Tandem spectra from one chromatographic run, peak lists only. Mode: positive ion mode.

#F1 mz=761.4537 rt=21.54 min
**big peaks (> 50 %)** 275.165
**mid-size peaks (10–50 %)** 469.305, 276.171, 427.244
**small peaks (≤ 10 %)** 470.300, 191.104, 229.124, 205.085, 299.196, 409.239, 428.254, 487.318, 153.092, 469.419

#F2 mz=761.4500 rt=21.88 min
**big peaks (> 50 %)** 275.166, 229.124
**mid-size peaks (10–50 %)** 409.250, 743.458, 744.453, 410.243, 276.164, 469.295, 191.108, 427.256, 299.196, 427.318, 230.124
**small peaks (≤ 10 %)** 726.440, 397.233, 725.456, 743.525, 243.138, 745.460, 273.153, 470.298, 317.221, 413.321, 411.243, 164.107, 487.314, 318.215, 407.237

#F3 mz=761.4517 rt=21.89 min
**big peaks (> 50 %)** 275.166, 229.124
**mid-size peaks (10–50 %)** 409.241, 743.464, 469.289, 191.108, 725.448, 276.165, 410.239, 427.251, 397.251, 744.471
**small peaks (≤ 10 %)** 230.122, 299.197, 726.459, 299.251, 230.155, 398.237, 205.079, 726.525, 391.222, 205.113, 487.295, 192.122, 470.277, 383.254, 407.215, 725.554

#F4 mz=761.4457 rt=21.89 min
**big peaks (> 50 %)** 275.165, 229.124
**mid-size peaks (10–50 %)** 409.239, 191.112, 743.456, 725.441, 276.162, 469.299, 427.251, 487.316
**small peaks (≤ 10 %)** 230.126, 744.435, 398.249, 391.222, 428.246, 411.253, 744.490, 243.140, 273.173, 742.422, 193.138, 743.575, 407.245, 205.087, 726.452, 727.462, 408.753, 317.214

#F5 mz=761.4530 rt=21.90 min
**big peaks (> 50 %)** 275.163, 229.126
**mid-size peaks (10–50 %)** 409.240, 191.110, 743.450, 469.293, 427.247, 230.123, 276.165, 725.435, 410.249, 744.475, 397.230
**small peaks (≤ 10 %)** 470.293, 744.564, 470.347, 718.141, 487.307, 273.143, 726.436, 428.245, 237.150, 488.315, 275.272, 398.237, 745.443, 299.202, 453.293

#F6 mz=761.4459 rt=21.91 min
**big peaks (> 50 %)** 275.166, 229.124, 409.238
**mid-size peaks (10–50 %)** 276.164, 743.443, 469.297, 191.110, 410.242, 725.440, 397.231, 230.126, 427.259, 744.453, 725.503
**small peaks (≤ 10 %)** 273.147, 243.146, 205.090, 407.209, 428.243, 153.091, 398.245, 726.457, 470.299, 742.420, 487.309, 229.247, 257.150, 741.448

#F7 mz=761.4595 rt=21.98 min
**big peaks (> 50 %)** 275.163, 409.240, 229.122
**mid-size peaks (10–50 %)** 410.239, 743.439, 469.295, 276.170, 427.247, 230.127, 191.110, 744.463, 397.235
**small peaks (≤ 10 %)** 469.350, 725.463, 470.289, 217.119, 284.186, 184.079, 299.191, 487.308, 726.438, 205.110, 428.254, 273.152, 276.256, 261.165, 257.189, 427.336

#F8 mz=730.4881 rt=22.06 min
**big peaks (> 50 %)** 712.486
**mid-size peaks (10–50 %)** 378.271, 713.473, 713.641, 184.076, 377.279

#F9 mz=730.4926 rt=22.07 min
**big peaks (> 50 %)** 712.492, 713.485
**mid-size peaks (10–50 %)** 378.279, 631.464

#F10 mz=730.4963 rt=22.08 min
**big peaks (> 50 %)** 712.496, 713.493
**mid-size peaks (10–50 %)** 378.275, 522.896, 147.121, 578.760, 396.287, 370.833

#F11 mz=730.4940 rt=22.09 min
**big peaks (> 50 %)** 730.504
**mid-size peaks (10–50 %)** 712.491
**small peaks (≤ 10 %)** 713.506, 712.567, 396.293

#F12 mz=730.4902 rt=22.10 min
**big peaks (> 50 %)** 730.500
**mid-size peaks (10–50 %)** 712.521, 712.483
**small peaks (≤ 10 %)** 713.496, 713.584, 396.281, 191.144

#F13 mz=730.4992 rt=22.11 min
**big peaks (> 50 %)** 730.503
**mid-size peaks (10–50 %)** 712.490
**small peaks (≤ 10 %)** 713.494, 267.197

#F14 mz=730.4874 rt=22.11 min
**big peaks (> 50 %)** 712.502
**mid-size peaks (10–50 %)** 712.576, 713.512, 423.261, 201.174, 536.295

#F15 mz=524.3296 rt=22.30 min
**big peaks (> 50 %)** 208.135, 190.122
**mid-size peaks (10–50 %)** 501.970

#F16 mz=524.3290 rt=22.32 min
**big peaks (> 50 %)** 524.337
**mid-size peaks (10–50 %)** 208.134, 190.125
**small peaks (≤ 10 %)** 191.124, 209.142

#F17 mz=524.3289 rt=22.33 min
**big peaks (> 50 %)** 208.135
**mid-size peaks (10–50 %)** 190.122, 209.138, 191.129, 205.091
**small peaks (≤ 10 %)** 208.201, 190.182, 399.319, 175.035

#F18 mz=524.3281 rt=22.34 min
**big peaks (> 50 %)** 208.137, 190.122
**mid-size peaks (10–50 %)** 209.140
**small peaks (≤ 10 %)** 191.131, 205.091

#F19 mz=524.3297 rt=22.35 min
**big peaks (> 50 %)** 524.337
**mid-size peaks (10–50 %)** 208.133
**small peaks (≤ 10 %)** 190.121, 209.138, 205.091, 191.127, 178.088, 452.377

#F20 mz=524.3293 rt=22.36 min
**big peaks (> 50 %)** 208.134
**mid-size peaks (10–50 %)** 190.123, 209.134
**small peaks (≤ 10 %)** 205.090

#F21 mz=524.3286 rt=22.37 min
**big peaks (> 50 %)** 208.133, 190.123
**mid-size peaks (10–50 %)** 209.139
**small peaks (≤ 10 %)** 191.125

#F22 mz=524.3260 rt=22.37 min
**big peaks (> 50 %)** 208.133, 190.123
**mid-size peaks (10–50 %)** 209.142
**small peaks (≤ 10 %)** 191.129, 205.103

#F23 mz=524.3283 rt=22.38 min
**big peaks (> 50 %)** 208.135
**mid-size peaks (10–50 %)** 190.123, 209.136
**small peaks (≤ 10 %)** 205.088, 191.123

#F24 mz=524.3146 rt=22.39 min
**big peaks (> 50 %)** 208.134
**mid-size peaks (10–50 %)** 190.124, 209.140
**small peaks (≤ 10 %)** 205.086, 191.128

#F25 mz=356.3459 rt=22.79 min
**big peaks (> 50 %)** 62.060
**mid-size peaks (10–50 %)** 85.102, 71.083, 339.332, 95.086, 338.332
**small peaks (≤ 10 %)** 83.084, 81.071, 340.326, 67.053, 338.383, 110.105, 123.128, 99.115, 109.104

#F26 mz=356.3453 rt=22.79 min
**big peaks (> 50 %)** 62.060
**mid-size peaks (10–50 %)** 71.087, 85.102, 338.344, 339.328, 95.087, 340.325, 83.084, 81.071
**small peaks (≤ 10 %)** 109.101, 67.056, 109.137, 69.071, 99.119, 63.058, 97.100, 201.107, 127.148

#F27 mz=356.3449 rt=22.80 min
**big peaks (> 50 %)** 62.061
**mid-size peaks (10–50 %)** 71.085, 339.329, 85.102, 338.341, 95.086, 83.087, 81.069
**small peaks (≤ 10 %)** 109.101, 67.054, 356.345, 97.100, 340.335, 69.070, 96.091

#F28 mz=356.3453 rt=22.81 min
**big peaks (> 50 %)** 62.061
**mid-size peaks (10–50 %)** 71.086, 339.326, 85.101, 338.343, 81.070, 95.088
**small peaks (≤ 10 %)** 109.102, 340.325, 83.086, 99.115

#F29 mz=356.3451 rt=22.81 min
**big peaks (> 50 %)** 62.061
**mid-size peaks (10–50 %)** 71.085, 339.328, 85.102, 338.344, 95.088
**small peaks (≤ 10 %)** 340.329, 97.101, 81.072, 83.086, 109.103, 67.057

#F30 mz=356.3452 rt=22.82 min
**big peaks (> 50 %)** 62.061
**mid-size peaks (10–50 %)** 339.329, 85.102, 71.085, 95.086, 338.345
**small peaks (≤ 10 %)** 109.102, 97.103, 340.336, 111.117, 81.071, 67.052, 123.119, 69.071

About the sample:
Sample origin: Eremophila subfloccosa
Mass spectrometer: micrOTOF-Q II
Preparation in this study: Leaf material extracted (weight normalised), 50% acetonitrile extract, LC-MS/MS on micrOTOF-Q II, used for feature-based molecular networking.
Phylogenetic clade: h14
Material: leaf extract
Setting: eremean
Project: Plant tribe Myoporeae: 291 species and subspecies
